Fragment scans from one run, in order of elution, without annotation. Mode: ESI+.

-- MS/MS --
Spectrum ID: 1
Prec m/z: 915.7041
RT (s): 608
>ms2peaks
[226.9539, 40]
[336.9199, 15]
[413.9288, 16]
[430.9205, 22]
[439.8724, 16]
[469.3673, 100]
[470.3340, 34]
[470.3714, 73]
[471.3756, 16]
[480.5499, 21]

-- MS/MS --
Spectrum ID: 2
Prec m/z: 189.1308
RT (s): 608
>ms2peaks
[128.9451, 13]
[128.9641, 15]
[132.0849, 15]
[134.0964, 100]
[135.0991, 23]
[147.0974, 13]
[148.1132, 16]
[149.1201, 55]
[174.1079, 12]
[174.1268, 15]

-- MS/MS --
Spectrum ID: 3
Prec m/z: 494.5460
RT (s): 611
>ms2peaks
[218.9280, 32]
[226.9478, 33]
[242.2944, 58]
[243.9421, 34]
[270.3159, 32]
[271.3159, 33]
[279.2356, 33]
[285.3546, 33]
[492.3975, 39]
[492.5544, 100]

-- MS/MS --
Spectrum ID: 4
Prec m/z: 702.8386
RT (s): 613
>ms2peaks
[158.9613, 13]
[226.9490, 100]
[227.9551, 7]
[294.9396, 8]
[362.9272, 23]
[420.8781, 6]
[430.9151, 16]
[636.4164, 6]
[637.4160, 6]
[700.4899, 7]

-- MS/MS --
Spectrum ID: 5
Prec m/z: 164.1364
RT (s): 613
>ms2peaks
[49.0695, 11]
[103.0574, 10]
[106.0657, 10]
[120.0808, 44]
[121.0839, 11]
[134.0964, 49]
[135.1027, 100]
[136.1039, 17]
[148.1100, 46]
[149.1197, 42]

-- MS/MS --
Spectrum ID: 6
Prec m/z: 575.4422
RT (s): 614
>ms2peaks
[193.1173, 23]
[305.2420, 13]
[419.3454, 15]
[433.3152, 14]
[447.3516, 14]
[449.3525, 14]
[475.3740, 32]
[540.3535, 15]
[572.4386, 14]
[573.4454, 100]

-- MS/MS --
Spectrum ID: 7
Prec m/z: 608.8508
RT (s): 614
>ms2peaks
[158.9638, 18]
[181.1161, 18]
[198.9492, 15]
[200.9527, 100]
[226.9501, 30]
[255.2300, 15]
[265.9565, 17]
[336.9260, 20]
[341.2708, 16]
[605.4880, 22]

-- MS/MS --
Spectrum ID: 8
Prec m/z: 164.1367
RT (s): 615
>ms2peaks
[106.0667, 10]
[107.0733, 8]
[120.0819, 28]
[134.0967, 71]
[135.1037, 100]
[136.1057, 22]
[146.0969, 8]
[148.1104, 29]
[149.1203, 31]
[150.1233, 12]

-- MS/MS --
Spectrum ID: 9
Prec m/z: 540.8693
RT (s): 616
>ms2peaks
[135.0005, 25]
[158.9625, 18]
[200.9551, 100]
[204.0975, 18]
[257.0165, 16]
[265.9595, 15]
[283.3255, 18]
[284.2239, 15]
[471.3781, 17]
[521.3048, 16]

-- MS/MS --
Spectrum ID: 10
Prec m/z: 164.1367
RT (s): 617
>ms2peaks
[107.0864, 9]
[120.0810, 13]
[121.0878, 22]
[134.0515, 9]
[134.0962, 56]
[135.1041, 100]
[136.1046, 17]
[148.1131, 22]
[149.1200, 53]
[162.1101, 9]

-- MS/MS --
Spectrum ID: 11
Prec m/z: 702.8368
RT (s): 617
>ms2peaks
[109.0622, 6]
[158.9613, 9]
[226.9502, 100]
[247.0640, 7]
[294.9365, 17]
[339.1902, 6]
[362.9209, 24]
[430.9185, 13]
[587.4673, 6]
[603.4443, 7]

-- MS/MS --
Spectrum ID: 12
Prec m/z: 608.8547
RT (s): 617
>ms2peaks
[158.9633, 18]
[200.9518, 100]
[201.9561, 31]
[226.9480, 20]
[265.9623, 25]
[268.9664, 22]
[336.9215, 21]
[494.5825, 19]
[529.4142, 18]
[606.4728, 31]

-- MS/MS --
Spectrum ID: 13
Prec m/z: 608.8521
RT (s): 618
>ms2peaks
[129.9867, 11]
[158.9632, 11]
[200.9509, 100]
[226.9487, 35]
[227.9477, 10]
[270.9833, 9]
[293.1091, 10]
[336.9303, 18]
[571.4189, 11]
[606.4742, 12]

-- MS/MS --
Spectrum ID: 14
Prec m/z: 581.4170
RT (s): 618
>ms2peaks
[95.0998, 29]
[140.9563, 30]
[150.1316, 36]
[158.9637, 62]
[184.0746, 28]
[200.9545, 35]
[213.0641, 28]
[226.9496, 100]
[578.4669, 50]
[579.4941, 31]

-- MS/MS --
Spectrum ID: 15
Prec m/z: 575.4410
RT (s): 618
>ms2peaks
[158.9617, 68]
[200.9561, 41]
[242.9551, 58]
[289.1464, 44]
[334.2855, 42]
[407.3166, 45]
[420.3403, 40]
[425.3288, 39]
[463.3809, 40]
[573.4401, 100]

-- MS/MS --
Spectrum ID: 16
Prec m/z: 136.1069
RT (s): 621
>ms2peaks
[90.9313, 5]
[92.0582, 5]
[106.0643, 16]
[107.0739, 4]
[119.0744, 4]
[120.0800, 48]
[121.0883, 100]
[122.0919, 15]
[132.0796, 6]
[134.0956, 16]

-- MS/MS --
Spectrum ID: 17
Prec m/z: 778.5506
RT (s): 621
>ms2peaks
[158.9648, 100]
[184.0768, 41]
[226.9524, 76]
[294.9337, 58]
[351.0169, 45]
[419.3536, 61]
[494.5493, 76]
[495.5641, 89]
[574.4536, 61]
[640.4713, 49]

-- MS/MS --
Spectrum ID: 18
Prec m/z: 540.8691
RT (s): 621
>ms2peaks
[107.9677, 17]
[129.9815, 16]
[135.0072, 42]
[150.1341, 20]
[197.9710, 41]
[200.9508, 100]
[202.9614, 16]
[226.9527, 35]
[265.9625, 35]
[301.1468, 16]

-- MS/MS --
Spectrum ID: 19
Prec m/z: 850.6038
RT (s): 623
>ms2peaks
[211.2383, 69]
[226.9538, 100]
[340.2545, 70]
[362.9269, 70]
[393.3096, 67]
[430.9315, 70]
[466.5225, 70]
[494.5589, 82]
[683.4208, 71]
[779.4387, 75]

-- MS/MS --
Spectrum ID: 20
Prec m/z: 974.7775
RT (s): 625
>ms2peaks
[226.9493, 21]
[362.9277, 29]
[430.9101, 100]
[431.9164, 22]
[494.5676, 22]
[498.9034, 29]
[566.8954, 21]
[571.3012, 19]
[702.8638, 21]
[706.8503, 20]

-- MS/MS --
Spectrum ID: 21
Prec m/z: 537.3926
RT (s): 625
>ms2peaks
[200.9487, 100]
[226.9535, 89]
[265.9581, 65]
[267.0498, 29]
[336.9220, 56]
[354.8967, 25]
[413.2613, 26]
[502.8786, 28]
[534.4674, 22]
[534.8711, 27]

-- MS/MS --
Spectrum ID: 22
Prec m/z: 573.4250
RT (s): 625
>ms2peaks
[163.9417, 56]
[227.9530, 61]
[235.0017, 60]
[301.2108, 80]
[362.9350, 67]
[369.1948, 76]
[449.3648, 63]
[501.3758, 56]
[505.3228, 60]
[571.4246, 100]

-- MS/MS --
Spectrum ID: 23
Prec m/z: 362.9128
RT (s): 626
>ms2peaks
[90.9774, 21]
[149.1185, 23]
[158.9615, 100]
[179.0596, 15]
[225.9026, 19]
[226.9491, 44]
[230.0677, 23]
[232.0616, 17]
[233.0686, 20]
[275.1732, 17]

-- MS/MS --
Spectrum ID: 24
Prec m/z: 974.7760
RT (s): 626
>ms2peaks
[226.9494, 100]
[362.9297, 39]
[430.9153, 87]
[494.5537, 19]
[498.8948, 40]
[499.8978, 23]
[566.8877, 35]
[568.9133, 25]
[634.8814, 24]
[702.8484, 19]

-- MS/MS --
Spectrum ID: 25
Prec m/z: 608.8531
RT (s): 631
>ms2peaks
[150.1171, 18]
[158.9598, 35]
[200.7814, 19]
[200.9512, 100]
[226.9523, 43]
[228.9525, 17]
[265.9676, 31]
[336.9228, 37]
[347.2612, 22]
[606.4762, 25]

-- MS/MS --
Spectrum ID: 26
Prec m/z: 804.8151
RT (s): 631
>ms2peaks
[226.9495, 100]
[294.9385, 20]
[362.9273, 46]
[393.2382, 21]
[430.9073, 28]
[430.9313, 33]
[431.9381, 21]
[464.8583, 20]
[498.8938, 21]
[786.6052, 22]

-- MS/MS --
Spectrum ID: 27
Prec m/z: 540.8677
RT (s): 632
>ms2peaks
[123.1372, 15]
[129.9899, 18]
[135.0061, 15]
[200.9508, 100]
[201.9523, 19]
[202.9491, 15]
[223.0872, 16]
[235.1326, 15]
[265.1729, 14]
[359.2623, 16]

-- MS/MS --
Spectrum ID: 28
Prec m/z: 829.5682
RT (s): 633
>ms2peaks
[158.9606, 97]
[184.0679, 77]
[200.9525, 95]
[362.9296, 65]
[420.8800, 91]
[430.9165, 91]
[486.9153, 100]
[488.8737, 74]
[619.4221, 65]
[813.4197, 66]

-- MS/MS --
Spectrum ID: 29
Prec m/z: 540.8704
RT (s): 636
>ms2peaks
[129.9899, 22]
[135.0007, 16]
[158.9635, 15]
[200.9503, 100]
[201.9539, 15]
[295.1170, 15]
[336.9226, 15]
[496.9548, 16]
[505.4110, 16]
[539.2886, 14]

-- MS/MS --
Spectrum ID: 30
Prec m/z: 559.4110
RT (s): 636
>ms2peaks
[136.1105, 24]
[216.9234, 39]
[219.1059, 24]
[226.9517, 69]
[287.8797, 21]
[298.9207, 22]
[310.9200, 21]
[357.0505, 21]
[473.3770, 21]
[557.4549, 100]

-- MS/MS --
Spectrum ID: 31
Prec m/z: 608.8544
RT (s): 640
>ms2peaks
[200.9488, 59]
[201.9529, 28]
[226.9503, 57]
[268.9417, 23]
[336.9263, 100]
[337.9385, 24]
[401.9497, 23]
[404.9146, 42]
[472.8943, 28]
[515.8960, 27]

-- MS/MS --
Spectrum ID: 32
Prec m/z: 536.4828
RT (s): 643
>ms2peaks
[133.0993, 5]
[226.9591, 5]
[239.2376, 4]
[245.2258, 4]
[250.2532, 10]
[262.2518, 100]
[263.2558, 22]
[264.2631, 4]
[280.2623, 21]

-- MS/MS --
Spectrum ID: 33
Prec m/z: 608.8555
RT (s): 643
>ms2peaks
[136.0869, 14]
[158.9605, 20]
[200.9526, 100]
[226.9478, 41]
[266.9744, 14]
[336.9285, 13]
[416.0222, 13]
[421.0505, 13]
[447.2761, 17]
[447.9034, 13]

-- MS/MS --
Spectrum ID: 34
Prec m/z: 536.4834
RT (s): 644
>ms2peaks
[129.9885, 4]
[250.2523, 10]
[256.2647, 7]
[262.2523, 100]
[263.2556, 33]
[265.9643, 4]
[280.2634, 21]
[281.2646, 5]

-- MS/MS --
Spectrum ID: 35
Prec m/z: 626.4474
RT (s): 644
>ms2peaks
[200.9487, 5]
[216.9239, 4]
[226.9511, 10]
[255.0768, 4]
[284.9051, 7]
[333.9766, 4]
[558.4856, 100]
[559.4922, 36]
[560.4951, 11]

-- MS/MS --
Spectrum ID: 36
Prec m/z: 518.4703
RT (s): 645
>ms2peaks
[107.9677, 27]
[196.1972, 32]
[226.9503, 51]
[250.2621, 32]
[262.2542, 100]
[263.2625, 33]
[270.3183, 33]
[474.4113, 32]
[495.7210, 24]
[516.3774, 25]

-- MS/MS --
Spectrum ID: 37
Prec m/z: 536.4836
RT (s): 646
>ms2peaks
[129.9865, 14]
[158.9607, 14]
[205.1953, 12]
[250.2492, 18]
[256.2605, 23]
[262.2495, 100]
[263.2535, 23]
[265.9609, 20]
[280.2624, 28]
[470.2959, 12]

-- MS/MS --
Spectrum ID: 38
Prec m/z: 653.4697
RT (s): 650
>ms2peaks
[130.0146, 40]
[155.0453, 25]
[159.0022, 54]
[176.1132, 28]
[227.0039, 100]
[363.0121, 52]
[405.0104, 26]
[473.0184, 28]
[540.6034, 25]
[585.6192, 26]

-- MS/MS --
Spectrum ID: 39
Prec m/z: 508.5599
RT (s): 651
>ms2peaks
[107.0109, 65]
[158.9984, 72]
[235.1102, 70]
[243.3046, 60]
[244.0005, 63]
[371.2633, 100]
[441.3865, 76]
[469.4169, 62]
[483.9001, 76]
[506.6953, 77]

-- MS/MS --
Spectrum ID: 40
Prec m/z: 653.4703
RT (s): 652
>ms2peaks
[158.9630, 16]
[174.9510, 15]
[215.0881, 16]
[226.9513, 100]
[227.9750, 16]
[243.9412, 27]
[283.1108, 15]
[362.9237, 37]
[388.1716, 16]
[441.2947, 16]

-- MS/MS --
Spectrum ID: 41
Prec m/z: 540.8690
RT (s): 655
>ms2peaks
[133.9789, 18]
[197.9700, 18]
[200.9543, 100]
[226.9536, 18]
[265.9627, 30]
[268.9619, 19]
[270.9763, 31]
[333.9536, 25]
[336.9319, 47]
[378.9062, 26]

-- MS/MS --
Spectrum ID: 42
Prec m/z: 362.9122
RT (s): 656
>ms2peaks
[58.0770, 14]
[90.9778, 21]
[147.1190, 14]
[158.9645, 100]
[176.9739, 22]
[181.0827, 14]
[226.9540, 16]
[232.0593, 11]
[277.1464, 18]
[361.1356, 10]

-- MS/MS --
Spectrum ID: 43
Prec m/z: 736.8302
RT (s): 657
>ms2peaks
[150.0737, 21]
[158.9664, 25]
[226.9527, 100]
[362.9263, 28]
[381.3065, 19]
[406.9610, 22]
[430.9116, 62]
[566.8819, 18]
[634.8832, 21]
[669.5557, 22]

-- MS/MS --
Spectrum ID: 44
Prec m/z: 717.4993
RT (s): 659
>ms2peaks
[193.1289, 15]
[226.9537, 100]
[231.0804, 16]
[294.9305, 16]
[375.9338, 15]
[378.9021, 15]
[394.8894, 15]
[598.8511, 16]
[651.9045, 16]
[715.5328, 17]

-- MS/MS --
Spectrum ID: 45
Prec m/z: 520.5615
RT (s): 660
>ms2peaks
[133.0643, 68]
[135.0020, 60]
[158.9751, 60]
[200.9529, 60]
[226.9559, 100]
[243.2148, 83]
[315.1714, 75]
[408.2192, 62]
[476.4486, 63]
[518.5789, 70]

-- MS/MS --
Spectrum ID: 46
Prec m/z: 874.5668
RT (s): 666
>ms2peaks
[226.9509, 82]
[227.9517, 18]
[293.1013, 19]
[362.9239, 52]
[430.9094, 30]
[469.9259, 22]
[498.8948, 27]
[678.4475, 20]
[806.6119, 100]
[807.6166, 76]

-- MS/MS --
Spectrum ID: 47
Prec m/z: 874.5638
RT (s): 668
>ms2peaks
[226.9501, 63]
[294.9352, 20]
[362.9265, 23]
[430.9070, 22]
[469.9359, 43]
[498.8901, 23]
[566.9103, 29]
[702.8723, 18]
[806.6122, 100]
[807.6124, 95]

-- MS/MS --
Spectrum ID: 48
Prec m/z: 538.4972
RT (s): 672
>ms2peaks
[129.9880, 22]
[158.9647, 10]
[197.9774, 6]
[200.9537, 23]
[256.2808, 10]
[264.2711, 100]
[265.2742, 32]
[282.2817, 44]
[283.2837, 9]
[379.1902, 7]

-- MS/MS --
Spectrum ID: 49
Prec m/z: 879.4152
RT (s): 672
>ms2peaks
[226.9514, 30]
[242.9259, 13]
[270.9794, 13]
[294.9433, 11]
[472.9077, 24]
[608.8812, 17]
[811.4713, 100]
[812.4694, 35]
[813.4608, 26]
[876.6250, 13]

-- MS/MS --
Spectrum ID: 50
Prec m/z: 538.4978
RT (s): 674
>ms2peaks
[129.9871, 21]
[200.9523, 56]
[226.9546, 26]
[252.2677, 33]
[264.2676, 100]
[265.2727, 45]
[265.9629, 30]
[282.2764, 30]
[305.9622, 15]
[503.3165, 21]

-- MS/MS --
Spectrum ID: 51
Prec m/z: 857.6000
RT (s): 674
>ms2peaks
[200.9585, 18]
[226.9506, 100]
[274.2496, 19]
[362.9229, 27]
[394.2914, 18]
[430.9180, 62]
[446.8838, 28]
[447.8954, 20]
[472.8921, 20]
[608.8751, 21]

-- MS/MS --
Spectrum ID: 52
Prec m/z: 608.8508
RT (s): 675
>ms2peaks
[129.9896, 27]
[134.0674, 10]
[174.9373, 12]
[197.9744, 12]
[200.9535, 100]
[226.9521, 32]
[242.9258, 11]
[265.9646, 29]
[268.9417, 14]
[336.9226, 20]

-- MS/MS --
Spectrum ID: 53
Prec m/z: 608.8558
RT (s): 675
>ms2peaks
[200.9527, 100]
[226.9476, 75]
[228.9554, 20]
[265.9644, 68]
[266.9782, 23]
[336.9266, 93]
[404.9128, 31]
[405.9218, 25]
[448.8305, 22]
[473.4361, 26]

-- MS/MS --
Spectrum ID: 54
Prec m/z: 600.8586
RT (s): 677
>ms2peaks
[140.9639, 17]
[226.9515, 100]
[294.9406, 24]
[359.2236, 21]
[362.9270, 22]
[430.9145, 49]
[432.9324, 14]
[533.3704, 14]
[570.3746, 15]
[572.8536, 15]

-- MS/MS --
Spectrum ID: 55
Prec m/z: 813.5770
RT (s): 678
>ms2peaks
[150.1319, 60]
[177.0859, 31]
[226.9508, 100]
[362.9239, 36]
[404.9027, 42]
[472.9072, 28]
[540.8860, 57]
[608.8688, 34]
[748.4388, 28]
[811.4564, 98]

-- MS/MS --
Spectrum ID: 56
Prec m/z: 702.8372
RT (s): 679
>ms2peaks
[158.9638, 15]
[226.9502, 100]
[227.9498, 7]
[294.9369, 12]
[362.9258, 15]
[430.9111, 10]

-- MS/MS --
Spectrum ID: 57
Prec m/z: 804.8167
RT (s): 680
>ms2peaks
[226.9521, 100]
[294.9302, 20]
[362.9259, 24]
[430.9140, 37]
[498.8862, 23]
[530.8736, 27]
[562.4888, 20]
[566.8782, 25]
[599.8732, 22]
[702.8604, 22]

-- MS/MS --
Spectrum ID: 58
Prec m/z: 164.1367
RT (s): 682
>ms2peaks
[104.0502, 7]
[107.0791, 7]
[119.0603, 7]
[120.0817, 14]
[134.0957, 54]
[135.1036, 100]
[136.1074, 17]
[147.1041, 7]
[148.1124, 12]
[149.1210, 12]

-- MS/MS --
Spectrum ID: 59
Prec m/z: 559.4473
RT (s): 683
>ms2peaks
[113.0556, 39]
[159.9663, 43]
[161.1364, 43]
[226.9528, 100]
[227.9542, 37]
[230.9266, 43]
[315.2016, 38]
[353.0901, 41]
[557.4604, 62]
[557.5433, 49]

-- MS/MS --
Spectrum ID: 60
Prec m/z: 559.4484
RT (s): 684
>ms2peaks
[150.9746, 54]
[158.9650, 100]
[216.9276, 55]
[218.9116, 51]
[226.9505, 100]
[227.9546, 63]
[406.9045, 55]
[445.3689, 49]
[527.3209, 47]
[557.4528, 63]

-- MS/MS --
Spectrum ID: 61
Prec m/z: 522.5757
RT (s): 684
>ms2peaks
[91.9707, 40]
[158.9614, 54]
[181.0850, 41]
[200.9524, 73]
[242.2844, 57]
[249.9134, 46]
[298.9167, 55]
[489.3314, 42]
[503.4401, 44]
[520.5839, 100]

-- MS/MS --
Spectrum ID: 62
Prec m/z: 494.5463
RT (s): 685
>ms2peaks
[158.9564, 43]
[226.9543, 100]
[230.0639, 44]
[270.3188, 43]
[325.0848, 36]
[439.3061, 36]
[441.2354, 47]
[459.7187, 45]
[489.3778, 36]
[492.5793, 37]

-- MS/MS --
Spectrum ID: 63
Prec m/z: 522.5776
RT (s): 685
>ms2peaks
[158.9671, 31]
[179.0696, 41]
[184.0735, 35]
[200.9592, 36]
[226.9532, 36]
[270.3151, 32]
[294.9442, 35]
[377.0954, 37]
[385.2823, 28]
[520.5857, 100]

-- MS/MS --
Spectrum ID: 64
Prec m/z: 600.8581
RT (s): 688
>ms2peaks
[158.9678, 28]
[160.9665, 20]
[175.1427, 18]
[226.9497, 100]
[235.1301, 16]
[302.2425, 27]
[362.9223, 19]
[430.9100, 58]
[498.8959, 22]
[598.4653, 19]

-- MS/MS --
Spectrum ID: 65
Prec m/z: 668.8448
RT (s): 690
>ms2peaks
[158.9615, 18]
[226.9489, 100]
[227.9500, 9]
[362.9234, 26]
[404.4846, 11]
[430.9088, 30]
[498.8981, 12]
[566.8998, 9]
[634.8856, 10]
[667.1016, 10]

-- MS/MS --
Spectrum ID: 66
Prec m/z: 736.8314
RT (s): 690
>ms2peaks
[158.9640, 24]
[226.9494, 100]
[270.9733, 18]
[362.9270, 23]
[430.9142, 37]
[442.1754, 18]
[498.9116, 54]
[566.8934, 28]
[634.8779, 18]
[702.8610, 37]

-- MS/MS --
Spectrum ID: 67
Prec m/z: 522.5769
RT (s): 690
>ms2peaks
[159.9651, 50]
[191.0976, 42]
[200.9530, 44]
[223.1227, 45]
[230.9309, 46]
[270.3066, 85]
[270.9825, 49]
[371.1545, 48]
[506.7902, 43]
[520.5757, 100]

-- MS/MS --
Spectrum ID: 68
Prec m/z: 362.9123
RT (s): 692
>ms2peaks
[90.9739, 15]
[91.9816, 17]
[122.9786, 17]
[133.0990, 24]
[158.9614, 100]
[159.9681, 14]
[176.9700, 19]
[226.9486, 48]
[240.0542, 19]
[348.1583, 15]

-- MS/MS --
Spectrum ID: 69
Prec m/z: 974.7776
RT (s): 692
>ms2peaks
[226.9507, 70]
[430.9073, 42]
[498.9044, 31]
[566.8924, 36]
[634.8778, 50]
[702.8640, 77]
[770.8557, 60]
[838.8312, 100]
[872.8732, 22]
[906.8287, 47]

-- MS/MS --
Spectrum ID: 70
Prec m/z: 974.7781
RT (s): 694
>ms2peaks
[226.9537, 84]
[362.9282, 86]
[430.9148, 100]
[469.9506, 21]
[498.8963, 89]
[566.8901, 99]
[567.8856, 21]
[634.8839, 46]
[702.8649, 39]
[770.8397, 20]

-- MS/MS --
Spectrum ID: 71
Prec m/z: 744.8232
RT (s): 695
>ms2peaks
[129.9936, 19]
[200.9543, 69]
[226.9492, 78]
[265.9602, 40]
[336.9298, 100]
[362.9312, 30]
[404.9185, 24]
[417.9026, 19]
[430.9146, 54]
[469.9123, 20]

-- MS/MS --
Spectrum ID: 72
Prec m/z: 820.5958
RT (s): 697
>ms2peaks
[184.0753, 74]
[200.9568, 100]
[226.9492, 93]
[235.1375, 69]
[242.9266, 69]
[311.9210, 73]
[362.9383, 85]
[420.8849, 93]
[522.5911, 92]
[779.9347, 70]

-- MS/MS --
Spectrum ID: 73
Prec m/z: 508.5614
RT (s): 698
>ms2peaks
[129.9817, 67]
[162.9426, 73]
[226.9536, 100]
[238.9520, 64]
[243.2939, 65]
[256.2959, 79]
[279.2001, 68]
[323.1301, 73]
[411.1744, 75]
[441.3055, 77]

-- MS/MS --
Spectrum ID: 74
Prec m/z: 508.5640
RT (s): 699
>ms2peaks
[158.9621, 100]
[200.9565, 49]
[226.9561, 49]
[257.2686, 46]
[265.1552, 44]
[265.9660, 37]
[268.2721, 44]
[307.1447, 54]
[371.1628, 44]
[506.8924, 40]

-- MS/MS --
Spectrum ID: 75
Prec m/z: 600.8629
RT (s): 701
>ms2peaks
[158.9654, 28]
[226.9514, 100]
[311.0172, 14]
[326.9053, 16]
[362.9311, 31]
[430.9091, 30]
[431.3461, 15]
[498.8949, 15]
[504.8904, 13]
[566.8773, 13]

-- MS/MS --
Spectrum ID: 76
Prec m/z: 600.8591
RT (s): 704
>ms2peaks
[151.0982, 12]
[226.9506, 100]
[294.9335, 18]
[362.9230, 36]
[395.8848, 12]
[418.1788, 11]
[420.9671, 11]
[430.9103, 31]
[430.9852, 11]
[498.8945, 18]

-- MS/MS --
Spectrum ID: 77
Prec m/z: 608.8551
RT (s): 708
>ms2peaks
[200.9501, 72]
[226.9518, 38]
[265.9612, 50]
[270.9765, 27]
[333.9486, 32]
[336.9230, 100]
[404.9135, 47]
[406.9161, 20]
[447.8931, 35]
[606.4941, 20]

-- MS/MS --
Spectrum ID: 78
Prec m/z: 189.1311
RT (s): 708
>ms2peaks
[117.0650, 13]
[134.0941, 100]
[135.0997, 31]
[148.1079, 15]
[149.1187, 27]
[150.1209, 36]
[159.0868, 15]
[160.1076, 13]
[161.1189, 13]
[174.1284, 13]

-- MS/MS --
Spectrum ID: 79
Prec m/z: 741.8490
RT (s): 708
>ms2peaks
[158.9599, 43]
[200.9494, 63]
[226.9473, 71]
[243.9366, 21]
[265.9614, 65]
[333.9371, 24]
[336.9210, 100]
[381.9106, 21]
[430.9200, 22]
[473.3656, 22]

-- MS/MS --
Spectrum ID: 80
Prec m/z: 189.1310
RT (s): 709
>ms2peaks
[134.0951, 100]
[135.0975, 22]
[147.0998, 15]
[149.1172, 66]
[150.1191, 29]
[159.0845, 19]
[160.1078, 18]
[173.1020, 16]
[173.1217, 18]
[189.1302, 14]

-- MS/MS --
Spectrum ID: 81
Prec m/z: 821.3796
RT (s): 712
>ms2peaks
[90.9743, 17]
[226.9477, 28]
[685.4308, 96]
[686.4409, 100]
[686.5584, 18]
[687.4415, 26]
[687.5083, 14]
[747.6378, 14]
[818.6188, 29]
[819.5918, 15]

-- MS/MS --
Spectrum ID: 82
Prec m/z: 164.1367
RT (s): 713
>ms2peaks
[54.0611, 15]
[92.0502, 12]
[119.0738, 13]
[120.0803, 46]
[121.0864, 20]
[134.0959, 71]
[135.1026, 100]
[136.1051, 35]
[148.1102, 46]
[149.1192, 35]

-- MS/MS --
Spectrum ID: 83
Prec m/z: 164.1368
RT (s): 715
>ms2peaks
[94.0675, 7]
[107.0739, 12]
[120.0807, 23]
[131.0703, 8]
[134.0964, 82]
[135.1037, 100]
[136.1084, 10]
[148.1103, 17]
[149.1185, 43]
[150.1240, 13]

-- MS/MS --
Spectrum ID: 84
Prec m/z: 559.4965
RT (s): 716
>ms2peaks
[129.9879, 52]
[158.9613, 48]
[159.9655, 47]
[216.9246, 100]
[218.9190, 80]
[226.9552, 76]
[269.0342, 64]
[323.1679, 48]
[419.3646, 49]
[557.5353, 51]

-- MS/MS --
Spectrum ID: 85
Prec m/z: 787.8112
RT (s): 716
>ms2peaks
[158.9622, 34]
[226.9488, 100]
[249.1542, 19]
[362.9187, 26]
[378.9093, 24]
[379.9161, 22]
[430.9153, 27]
[522.5924, 31]
[540.9009, 22]
[784.5578, 20]

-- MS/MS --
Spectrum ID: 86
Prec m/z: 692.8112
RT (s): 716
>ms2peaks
[158.9627, 19]
[200.9538, 23]
[218.9182, 25]
[226.9489, 100]
[227.9501, 17]
[265.9583, 20]
[285.9935, 18]
[352.8961, 60]
[420.8853, 18]
[542.8590, 18]

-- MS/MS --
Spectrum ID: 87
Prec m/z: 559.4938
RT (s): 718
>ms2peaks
[135.0110, 46]
[158.9628, 78]
[193.0835, 39]
[216.9205, 78]
[218.9213, 45]
[226.9507, 100]
[227.9531, 40]
[238.7533, 42]
[264.9394, 36]
[402.8482, 46]

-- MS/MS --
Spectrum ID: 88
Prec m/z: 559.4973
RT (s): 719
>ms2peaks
[132.9843, 53]
[158.9628, 100]
[217.0828, 48]
[226.9491, 99]
[298.9138, 50]
[362.9280, 50]
[375.2389, 61]
[521.3893, 50]
[541.1777, 51]
[557.5519, 50]

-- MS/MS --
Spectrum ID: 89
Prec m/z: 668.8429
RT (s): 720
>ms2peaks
[158.9632, 64]
[200.9532, 21]
[219.9247, 19]
[226.9538, 100]
[227.1790, 22]
[294.9409, 19]
[362.9271, 69]
[430.9169, 67]
[498.8979, 32]
[566.8882, 45]

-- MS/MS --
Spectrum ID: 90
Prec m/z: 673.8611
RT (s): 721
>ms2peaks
[129.9848, 17]
[136.1100, 19]
[150.1217, 18]
[158.9639, 18]
[200.9523, 53]
[226.9497, 100]
[265.9627, 57]
[336.9307, 19]
[362.9229, 23]
[598.8327, 18]

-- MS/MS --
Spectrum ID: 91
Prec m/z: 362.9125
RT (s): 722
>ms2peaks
[90.9785, 29]
[104.9709, 14]
[158.9630, 100]
[159.9649, 12]
[226.9489, 20]
[230.0540, 37]
[232.0586, 26]
[233.0585, 14]
[296.0927, 16]
[361.2384, 14]

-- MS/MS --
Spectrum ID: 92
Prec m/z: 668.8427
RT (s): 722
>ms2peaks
[226.9498, 100]
[227.9552, 25]
[242.9303, 15]
[326.1896, 16]
[362.9228, 32]
[368.8724, 15]
[430.9190, 70]
[498.8961, 37]
[566.8872, 17]
[634.8840, 23]

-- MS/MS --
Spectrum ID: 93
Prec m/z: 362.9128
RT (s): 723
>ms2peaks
[47.0578, 18]
[90.9767, 26]
[158.9627, 100]
[159.9672, 23]
[212.0469, 17]
[226.9527, 51]
[230.0560, 49]
[232.0577, 60]
[240.0583, 26]
[361.1534, 20]

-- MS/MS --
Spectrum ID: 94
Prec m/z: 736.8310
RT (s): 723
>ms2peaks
[158.9646, 28]
[186.0739, 21]
[226.9486, 100]
[244.9581, 19]
[362.9195, 21]
[430.9098, 45]
[566.8834, 23]
[570.8531, 22]
[702.8356, 20]
[734.4557, 17]

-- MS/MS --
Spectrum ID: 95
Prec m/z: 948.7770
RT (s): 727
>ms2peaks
[158.9619, 35]
[226.9512, 100]
[362.9220, 29]
[430.9113, 57]
[676.8591, 35]
[741.8749, 40]
[744.8229, 24]
[746.9020, 21]
[812.8087, 25]
[812.8591, 21]

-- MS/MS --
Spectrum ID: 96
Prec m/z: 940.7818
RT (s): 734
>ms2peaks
[226.9512, 100]
[294.9322, 19]
[362.9282, 51]
[406.9619, 18]
[530.8604, 19]
[566.8860, 24]
[700.1147, 18]
[702.8567, 18]
[770.8524, 28]
[838.8174, 18]

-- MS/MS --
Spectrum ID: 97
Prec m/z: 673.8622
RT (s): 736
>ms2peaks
[158.9606, 47]
[200.9496, 45]
[226.9514, 100]
[265.9581, 36]
[266.9583, 44]
[331.1004, 21]
[336.9202, 60]
[341.2405, 20]
[401.9382, 21]
[614.4862, 19]

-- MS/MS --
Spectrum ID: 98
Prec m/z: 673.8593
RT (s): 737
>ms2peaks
[129.9846, 22]
[200.9503, 38]
[226.9509, 88]
[265.9591, 100]
[266.9708, 17]
[294.9382, 17]
[336.9243, 23]
[404.9115, 21]
[430.9056, 21]
[549.4798, 16]

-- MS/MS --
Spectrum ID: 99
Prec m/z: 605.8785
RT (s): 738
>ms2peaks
[129.9873, 69]
[158.9635, 18]
[200.9508, 100]
[226.9504, 41]
[230.0513, 25]
[249.1469, 22]
[265.9601, 75]
[268.9711, 19]
[336.9231, 28]
[362.1872, 17]

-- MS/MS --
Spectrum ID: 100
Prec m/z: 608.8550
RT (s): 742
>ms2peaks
[158.9656, 30]
[200.9518, 74]
[226.9476, 48]
[265.9643, 25]
[333.9466, 27]
[336.9268, 100]
[362.9254, 33]
[404.9190, 19]
[430.9173, 24]
[606.6055, 21]

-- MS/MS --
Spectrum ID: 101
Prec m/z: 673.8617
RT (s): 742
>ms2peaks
[200.9511, 70]
[226.9506, 43]
[265.9596, 100]
[295.9435, 19]
[402.9536, 23]
[404.4251, 21]
[404.9047, 37]
[609.4910, 22]
[639.5182, 22]
[651.8878, 26]

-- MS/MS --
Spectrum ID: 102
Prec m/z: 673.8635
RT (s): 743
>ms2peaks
[158.9653, 50]
[197.9736, 20]
[200.9539, 100]
[226.9509, 75]
[242.9315, 21]
[265.9601, 22]
[336.9336, 45]
[369.8967, 19]
[404.9107, 32]
[557.9091, 27]

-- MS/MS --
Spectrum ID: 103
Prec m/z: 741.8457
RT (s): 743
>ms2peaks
[158.9635, 64]
[200.9489, 30]
[226.9492, 100]
[228.9588, 22]
[265.9649, 57]
[266.9828, 23]
[294.9387, 37]
[336.9277, 40]
[404.9154, 36]
[430.9146, 23]

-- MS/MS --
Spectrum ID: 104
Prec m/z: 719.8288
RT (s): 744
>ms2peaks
[158.9654, 25]
[184.0780, 26]
[226.9574, 100]
[242.9279, 37]
[243.9390, 28]
[362.9282, 38]
[366.9025, 35]
[378.9160, 24]
[502.8730, 21]
[717.5355, 21]

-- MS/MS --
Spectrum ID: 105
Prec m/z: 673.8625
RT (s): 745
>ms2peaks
[124.0542, 15]
[159.9665, 16]
[176.0693, 16]
[200.9544, 32]
[226.9505, 100]
[265.9638, 52]
[267.9695, 16]
[268.9463, 17]
[336.9269, 38]
[378.9065, 17]

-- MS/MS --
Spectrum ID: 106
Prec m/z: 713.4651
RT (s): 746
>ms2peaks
[158.9619, 11]
[200.9471, 14]
[226.9515, 38]
[265.9548, 13]
[301.2101, 100]
[302.2162, 12]
[362.9266, 22]
[375.2471, 15]
[613.4733, 21]
[645.5669, 13]

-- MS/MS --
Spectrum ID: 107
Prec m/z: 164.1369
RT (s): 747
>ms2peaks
[107.0728, 15]
[120.0800, 40]
[121.0836, 12]
[134.0952, 86]
[135.1037, 100]
[136.1104, 18]
[146.1014, 9]
[148.1103, 36]
[149.1173, 18]
[164.1404, 18]

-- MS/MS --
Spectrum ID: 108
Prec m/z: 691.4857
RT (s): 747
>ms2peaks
[158.9659, 49]
[216.9264, 25]
[226.9492, 100]
[243.9350, 20]
[265.9572, 17]
[285.0728, 18]
[336.9255, 32]
[363.9415, 23]
[540.8637, 19]
[573.4803, 20]

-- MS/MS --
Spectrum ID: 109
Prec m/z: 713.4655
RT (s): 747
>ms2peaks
[226.9521, 44]
[239.9650, 25]
[301.2088, 100]
[302.2152, 28]
[335.2432, 19]
[375.2504, 63]
[376.2522, 19]
[378.9130, 22]
[613.4770, 45]
[614.4866, 24]

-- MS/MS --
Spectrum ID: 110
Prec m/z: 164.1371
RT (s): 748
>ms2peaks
[91.0516, 7]
[120.0790, 26]
[121.0901, 16]
[134.0955, 78]
[135.1029, 100]
[136.1104, 17]
[146.0972, 14]
[147.1108, 10]
[149.1182, 15]
[150.1118, 8]

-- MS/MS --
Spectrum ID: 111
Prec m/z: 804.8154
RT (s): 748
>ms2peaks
[226.9502, 100]
[228.9520, 16]
[265.9553, 15]
[294.9388, 23]
[362.9235, 21]
[430.9177, 32]
[531.4437, 15]
[566.8889, 19]
[634.8773, 18]
[715.5341, 15]

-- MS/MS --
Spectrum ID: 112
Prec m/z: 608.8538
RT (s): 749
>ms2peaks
[200.9516, 100]
[226.9486, 28]
[227.9489, 19]
[265.9622, 43]
[268.9378, 26]
[270.9761, 32]
[336.9260, 57]
[362.9151, 27]
[405.9215, 23]
[472.8914, 25]

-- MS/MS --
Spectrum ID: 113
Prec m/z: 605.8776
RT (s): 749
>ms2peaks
[106.9524, 20]
[158.9596, 24]
[200.9496, 100]
[226.9477, 64]
[265.9614, 51]
[267.9648, 18]
[302.1451, 18]
[321.1285, 18]
[336.9315, 20]
[379.9024, 28]

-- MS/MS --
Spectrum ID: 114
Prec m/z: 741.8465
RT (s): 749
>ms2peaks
[226.9494, 65]
[265.9649, 47]
[327.2254, 18]
[333.9340, 18]
[336.9262, 100]
[362.9154, 22]
[401.9366, 26]
[404.9149, 28]
[640.4971, 22]
[645.4001, 20]

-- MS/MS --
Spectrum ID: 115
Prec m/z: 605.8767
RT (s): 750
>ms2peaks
[129.9828, 22]
[158.9656, 52]
[200.9498, 100]
[226.9513, 48]
[243.9355, 31]
[265.9638, 57]
[266.9619, 22]
[269.0013, 20]
[366.8962, 24]
[604.3568, 20]

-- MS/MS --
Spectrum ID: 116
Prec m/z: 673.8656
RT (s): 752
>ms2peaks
[129.9865, 21]
[158.9618, 41]
[200.9502, 73]
[226.9503, 74]
[242.9386, 20]
[265.9607, 100]
[336.9231, 55]
[401.9195, 20]
[404.9207, 32]
[405.3371, 20]

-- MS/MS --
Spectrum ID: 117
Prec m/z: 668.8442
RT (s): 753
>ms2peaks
[158.9653, 15]
[226.9503, 100]
[227.9538, 19]
[294.9376, 22]
[336.9274, 19]
[362.9231, 30]
[430.9128, 60]
[447.9016, 16]
[498.8970, 43]
[634.8807, 24]

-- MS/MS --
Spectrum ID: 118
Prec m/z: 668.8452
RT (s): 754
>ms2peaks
[158.9666, 17]
[169.1951, 17]
[226.9525, 100]
[228.9492, 16]
[294.9468, 25]
[362.9280, 22]
[395.9232, 15]
[430.9128, 24]
[498.8990, 17]
[566.8954, 23]

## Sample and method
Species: Acropora yongei
Acquired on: maXis
Study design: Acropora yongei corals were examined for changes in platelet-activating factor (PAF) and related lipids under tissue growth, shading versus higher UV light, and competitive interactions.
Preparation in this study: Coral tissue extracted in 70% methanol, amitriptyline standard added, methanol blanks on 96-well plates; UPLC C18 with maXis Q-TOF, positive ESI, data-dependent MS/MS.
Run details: method: C18 UPLC, positive ESI, maXis Q-TOF; extract: 70% methanol; material: coral tissue extract
Project: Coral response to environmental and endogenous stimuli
